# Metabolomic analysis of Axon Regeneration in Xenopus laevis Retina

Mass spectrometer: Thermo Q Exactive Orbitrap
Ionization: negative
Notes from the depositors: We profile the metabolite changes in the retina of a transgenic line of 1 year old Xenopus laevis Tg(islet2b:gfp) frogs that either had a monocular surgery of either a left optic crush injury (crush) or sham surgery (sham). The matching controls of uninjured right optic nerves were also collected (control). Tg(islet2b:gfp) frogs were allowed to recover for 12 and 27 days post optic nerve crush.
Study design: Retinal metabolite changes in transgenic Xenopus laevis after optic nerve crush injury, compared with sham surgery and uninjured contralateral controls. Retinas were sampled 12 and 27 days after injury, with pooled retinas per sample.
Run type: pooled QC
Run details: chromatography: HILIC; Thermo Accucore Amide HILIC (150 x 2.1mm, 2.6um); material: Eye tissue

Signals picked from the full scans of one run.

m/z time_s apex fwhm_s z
170.9433 673 3.3e3 9 -
130.9562 673 3.2e3 9 -
158.9776 673 3.0e3 9 -
119.9458 673 2.9e3 6 -
160.8427 673 2.1e3 9 -
142.9740 673 1.8e3 17 -
96.9588 673 1.7e3 17 -
172.9933 673 1.5e3 11 -
164.9466 673 1.5e3 6 -
264.9345 673 1.4e3 6 -
132.9532 673 1.2e3 8 -
789.4388 673 9.9e2 28 -
172.9404 673 9.7e2 8 -
87.7159 673 9.6e2 14 -
286.9119 673 9.4e2 9 -
246.9302 673 8.4e2 11 -
226.9656 673 8.1e2 9 -
174.9552 676 7.9e3 9 -
208.9340 676 3.6e3 5 -
91.0024 685 7.2e4 6 -
112.9844 685 2.7e4 5 -
105.0181 685 8.4e3 5 -
164.8351 687 8.3e3 11 -
132.8667 690 4.1e4 12 -
193.8146 690 4.4e3 8 -
187.8601 690 2.5e3 5 -
138.8590 690 2.3e3 12 -
221.8000 691 2.7e3 8 -
157.8697 691 1.8e3 11 -
112.9843 693 7.1e4 6 -
162.8381 693 5.1e4 11 -
82.9528 693 3.6e4 5 -
158.8457 693 3.1e3 11 -
226.8009 693 8.5e2 24 -
789.4539 693 7.0e2 23 -
196.8106 695 6.6e3 8 -
102.9555 695 2.9e3 10 -
157.8701 696 3.6e3 25 -
180.8777 696 2.1e3 17 -
165.9021 696 8.7e2 24 -
